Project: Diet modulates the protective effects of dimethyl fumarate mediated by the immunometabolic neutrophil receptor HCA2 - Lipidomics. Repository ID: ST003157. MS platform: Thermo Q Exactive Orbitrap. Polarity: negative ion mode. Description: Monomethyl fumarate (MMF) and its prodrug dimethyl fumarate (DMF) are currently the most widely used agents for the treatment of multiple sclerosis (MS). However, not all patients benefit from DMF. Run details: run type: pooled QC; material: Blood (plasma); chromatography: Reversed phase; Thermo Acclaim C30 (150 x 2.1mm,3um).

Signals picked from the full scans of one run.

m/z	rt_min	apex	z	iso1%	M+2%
672.8598	36.74	6.5e4	-	-	-
1242.7818	36.74	6.2e4	-	-	-
600.8538	36.74	5.6e4	-	-	-
1296.8020	36.74	5.6e4	-	-	-
1160.8307	36.74	5.0e4	-	-	-
736.8281	36.74	4.7e4	-	-	-
793.3606	36.74	4.2e4	-	-	-
668.8426	36.74	4.1e4	-	-	-
1228.8162	36.74	4.1e4	-	-	-
1272.7594	36.74	3.6e4	-	-	-
329.0302	36.78	3.6e5	-	-	-
351.0120	36.78	2.7e5	-	-	-
418.9997	36.78	1.6e5	-	-	-
458.0012	36.78	1.3e5	1	44	-
486.9872	36.78	1.0e5	-	-	-
630.8866	36.78	9.6e4	-	-	-
850.9015	36.78	7.7e4	-	-	-
834.8505	36.78	7.7e4	-	-	-
902.8359	36.78	7.1e4	-	-	-
554.9746	36.78	6.5e4	-	-	-
830.8377	36.80	2.7e5	-	-	-
626.8752	36.80	2.7e5	-	-	-
694.8627	36.80	2.4e5	-	-	-
762.8501	36.80	2.3e5	-	-	-
898.8256	36.80	2.2e5	-	-	-
558.8874	36.80	1.7e5	-	-	-
844.8531	36.80	1.1e5	-	-	-
912.8419	36.80	1.0e5	-	-	-
766.8607	36.80	9.5e4	-	-	-
698.8739	36.80	8.6e4	-	-	-
782.9156	36.80	6.9e4	-	-	-
628.8904	36.80	5.9e4	-	-	-
714.9269	36.80	5.0e4	-	-	-
780.8769	36.80	4.4e4	-	-	-
848.8657	36.83	4.2e4	-	-	-
955.8853	36.86	4.9e4	-	-	-
1023.8722	36.86	4.5e4	-	-	-
887.8975	36.86	4.3e4	-	-	-
547.9592	36.86	4.3e4	-	-	-
1065.8647	36.86	3.6e4	-	-	-
997.8746	36.86	3.5e4	-	-	-
984.8416	36.86	3.4e4	-	-	-
483.7980	36.88	1.7e5	-	-	-
469.7821	36.88	1.5e5	-	-	-
500.7856	36.88	1.1e5	-	-	-
514.8005	36.88	1.0e5	-	-	-
498.7854	36.88	7.6e4	-	-	-
512.8007	36.88	6.4e4	-	-	-
465.7876	36.88	5.7e4	-	-	-
1091.8616	36.88	3.5e4	-	-	-
819.9103	36.88	3.5e4	-	-	-
344.0061	36.90	3.6e4	-	-	-
343.9959	37.10	6.7e5	1	11	2
674.7260	37.10	6.3e5	-	-	-
500.7852	37.10	5.1e5	-	-	-
352.8538	37.10	5.0e5	-	-	-
366.8694	37.10	4.4e5	-	-	-
497.8131	37.10	4.2e5	-	-	-
514.8005	37.10	4.0e5	-	-	-
660.7104	37.10	3.9e5	-	-	-
688.7416	37.10	3.8e5	-	-	-
498.7849	37.10	3.3e5	-	-	-
413.7918	37.10	3.0e5	-	-	-
465.7871	37.10	2.7e5	1	16	88
512.8003	37.10	2.6e5	-	-	-
479.8031	37.10	2.3e5	1	20	108
427.8072	37.10	2.1e5	-	-	-
670.7320	37.10	1.8e5	-	-	-
543.7823	37.10	1.6e5	-	-	-
656.7163	37.10	1.5e5	-	-	-
684.7474	37.10	1.1e5	-	-	-
553.8048	37.10	1.1e5	1	21	-
539.7885	37.10	1.0e5	1	16	-
420.8418	37.10	9.9e4	-	-	-
493.8191	37.10	9.8e4	1	17	88
567.8203	37.10	7.5e4	1	24	-
551.7851	37.10	7.3e4	-	-	-
390.8710	37.10	7.0e4	-	-	-
507.7985	37.10	6.3e4	-	-	-
553.8403	37.10	5.9e4	-	-	-
521.8143	37.10	5.6e4	-	-	-
475.8090	37.10	5.3e4	1	28	70
535.7933	37.10	4.7e4	1	35	40
567.8560	37.10	4.7e4	-	-	-
342.0007	37.10	4.6e4	1	7	-
300.0059	37.10	4.4e4	-	-	-
461.7934	37.10	4.3e4	-	-	-
438.0990	37.10	4.2e4	-	-	-
547.7910	37.10	4.0e4	-	-	-
549.8096	37.10	3.9e4	-	-	-
484.8356	37.10	3.9e4	-	-	-
533.7752	37.10	3.8e4	-	-	-
416.8477	37.10	3.8e4	-	-	-
569.8544	37.10	3.8e4	-	-	-
483.7995	37.35	3.5e4	-	-	-
469.7834	37.49	3.6e4	-	-	-
469.7832	37.73	4.0e4	-	-	-
483.7991	37.73	3.8e4	-	-	-
